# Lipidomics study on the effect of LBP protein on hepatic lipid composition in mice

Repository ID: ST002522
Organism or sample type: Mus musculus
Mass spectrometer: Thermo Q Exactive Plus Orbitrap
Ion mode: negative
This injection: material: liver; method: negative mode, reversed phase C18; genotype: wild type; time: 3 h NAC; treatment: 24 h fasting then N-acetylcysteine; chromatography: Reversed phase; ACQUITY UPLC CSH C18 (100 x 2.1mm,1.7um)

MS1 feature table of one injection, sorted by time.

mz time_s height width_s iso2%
362.4944 929 2.2e5 14 -
362.7455 929 2.0e5 14 -
1539.9488 929 1.7e5 25 -
1449.7644 929 1.3e5 14 -
1455.9750 929 1.0e5 13 -
362.5091 929 8.4e4 14 -
362.7599 929 7.1e4 14 -
1482.9906 931 6.8e4 11 -
301.2176 932 1.1e5 18 -
1451.1982 932 9.3e4 14 -
724.4865 933 4.8e5 10 -
737.4949 933 1.8e5 6 -
1481.9818 935 6.4e4 13 -
1565.9622 936 5.6e4 34 -
862.6849 938 1.1e5 6 16
1411.9678 938 6.8e4 13 -
1527.0127 939 2.9e5 15 -
820.7411 939 1.7e5 6 -
1437.9791 939 1.4e5 18 -
846.7562 941 1.7e5 6 19
335.0512 942 6.7e4 306 -
221.0815 942 5.0e4 438 -
1463.9979 943 1.6e5 13 -
1528.0203 943 1.6e5 32 -
872.7717 945 2.6e5 6 -
1407.9699 945 6.3e4 7 61
822.7526 945 5.8e4 8 -
1541.9621 948 1.0e5 41 -
1457.9868 948 9.9e4 14 -
1399.9641 950 2.1e5 15 -
363.2495 952 6.0e4 14 -
1543.9723 952 5.4e4 29 -
1483.9992 953 1.2e5 15 68
1459.9954 953 8.6e4 21 -
725.4943 955 4.4e5 7 -
362.8753 955 2.8e5 143 -
738.5034 955 2.1e5 7 -
723.4782 955 1.5e5 7 -
1163.8536 955 1.4e5 4 -
233.9297 955 1.1e5 42 -
737.4938 955 9.5e4 7 -
233.9355 955 7.8e4 39 -
712.4868 955 7.1e4 8 -
1151.8540 955 6.0e4 7 -
1504.0220 959 2.8e5 22 -
1529.0294 960 8.3e4 20 28
1466.0122 961 1.1e5 14 29
1439.9979 961 7.0e4 20 42
1082.8822 964 9.0e4 7 -
1435.9978 966 5.6e4 15 -
848.7720 967 2.3e5 6 -
874.7873 967 2.2e5 7 -
1108.8983 967 7.8e4 8 -
1455.0125 968 8.7e5 14 -
1427.9952 968 8.5e5 14 41
232.9309 968 4.2e5 41 -
390.8702 968 3.9e5 59 -
1401.9797 968 3.1e5 11 -
248.9217 968 1.1e5 24 -
404.9221 968 7.4e4 58 -
245.9835 968 6.1e4 35 -
388.8758 968 5.1e4 43 -
1481.0295 970 4.5e5 11 18
1487.0182 970 6.9e4 22 31
1179.8831 970 5.1e4 14 -
1176.8615 970 5.1e4 7 -
1506.0395 971 9.8e4 15 -
952.8343 971 9.6e4 4 -
216.0062 971 7.7e4 27 -
1269.9605 973 1.1e5 6 -
1295.9747 973 5.8e4 4 -
229.9369 974 2.0e5 44 -
738.5031 975 1.4e5 11 -
713.4946 975 1.2e5 9 -
737.4935 975 8.9e4 7 -
723.4783 977 2.5e5 7 -
739.5094 977 1.7e5 9 -
1163.8555 977 5.5e4 8 -
711.4788 977 5.0e4 10 -
221.9024 978 8.2e4 32 -
1178.8769 978 5.7e4 14 -
1095.9061 980 9.2e4 7 33
1121.9208 980 6.7e4 7 -
876.8033 980 5.1e4 8 -
1069.8902 981 7.3e4 5 -
1403.9945 983 2.6e5 15 37
1431.0137 985 1.3e5 15 18
1110.9142 987 1.8e5 7 30
1457.0293 987 1.4e5 14 -
928.8348 988 1.7e5 9 -
1271.9773 988 1.5e5 4 -
1136.9295 988 1.3e5 7 -
1245.9613 988 1.2e5 6 -
384.9353 988 6.4e4 14 -
1297.9922 990 7.8e4 6 -
902.8191 990 7.4e4 7 -
333.1351 990 5.7e4 14 -
954.8507 991 4.5e5 6 23
723.4785 994 2.3e5 9 -
214.9997 994 5.7e4 40 -
